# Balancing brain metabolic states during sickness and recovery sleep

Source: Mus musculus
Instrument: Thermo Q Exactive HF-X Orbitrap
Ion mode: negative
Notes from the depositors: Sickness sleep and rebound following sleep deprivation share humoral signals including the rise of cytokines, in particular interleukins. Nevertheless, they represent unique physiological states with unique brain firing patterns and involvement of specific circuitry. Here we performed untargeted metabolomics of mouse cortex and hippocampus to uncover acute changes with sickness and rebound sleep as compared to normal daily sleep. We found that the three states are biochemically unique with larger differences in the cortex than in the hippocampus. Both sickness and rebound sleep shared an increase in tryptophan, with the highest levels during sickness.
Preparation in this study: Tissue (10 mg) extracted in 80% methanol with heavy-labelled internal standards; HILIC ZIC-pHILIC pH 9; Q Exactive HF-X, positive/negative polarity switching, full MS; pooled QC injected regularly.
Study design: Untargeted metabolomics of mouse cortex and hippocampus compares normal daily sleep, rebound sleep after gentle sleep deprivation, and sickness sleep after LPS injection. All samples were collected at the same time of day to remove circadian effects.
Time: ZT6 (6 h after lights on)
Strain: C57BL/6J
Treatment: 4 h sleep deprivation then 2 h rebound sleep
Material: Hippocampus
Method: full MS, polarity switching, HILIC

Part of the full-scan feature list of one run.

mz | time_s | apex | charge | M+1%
129.0920 | 286 | 2.7e6 | - | -
112.9855 | 286 | 9.5e5 | - | -
138.0195 | 287 | 3.7e6 | - | -
387.1216 | 287 | 5.9e5 | 1 | 14
116.0797 | 287 | 3.4e5 | - | -
124.9794 | 288 | 3.0e5 | - | -
121.0294 | 290 | 4.5e6 | - | -
369.0607 | 290 | 3.7e6 | 1 | 13
336.0791 | 290 | 8.8e5 | - | -
152.0352 | 290 | 8.4e5 | - | -
144.0301 | 290 | 6.2e5 | - | -
123.0216 | 290 | 5.7e5 | - | -
103.0148 | 290 | 3.3e5 | - | -
119.0349 | 291 | 6.0e5 | - | -
495.1175 | 291 | 3.6e5 | - | -
200.0563 | 291 | 3.4e5 | - | -
110.0246 | 292 | 9.6e5 | 1 | 9
487.1317 | 293 | 3.2e5 | - | -
454.1501 | 294 | 7.2e5 | - | -
96.9773 | 294 | 4.3e5 | - | -
138.0196 | 296 | 3.6e6 | - | -
115.0399 | 296 | 9.6e5 | - | -
73.0294 | 297 | 2.1e6 | - | -
84.0090 | 297 | 1.4e6 | - | -
245.0778 | 297 | 4.6e5 | - | -
174.0988 | 299 | 1.6e6 | - | -
164.0717 | 300 | 2.5e6 | - | -
328.0452 | 301 | 2.3e6 | 1 | 10
129.0920 | 302 | 2.6e6 | - | -
193.0715 | 302 | 4.9e5 | - | -
145.0519 | 302 | 3.1e5 | - | -
107.0362 | 303 | 7.5e5 | - | -
138.0196 | 305 | 3.5e6 | - | -
255.2329 | 305 | 3.4e6 | - | -
322.1142 | 305 | 4.4e5 | 1 | 13
73.0295 | 307 | 2.1e6 | - | -
115.0400 | 307 | 9.6e5 | - | -
101.0243 | 307 | 7.2e5 | - | -
346.1190 | 308 | 3.3e5 | 1 | 18
146.0458 | 310 | 2.6e6 | - | -
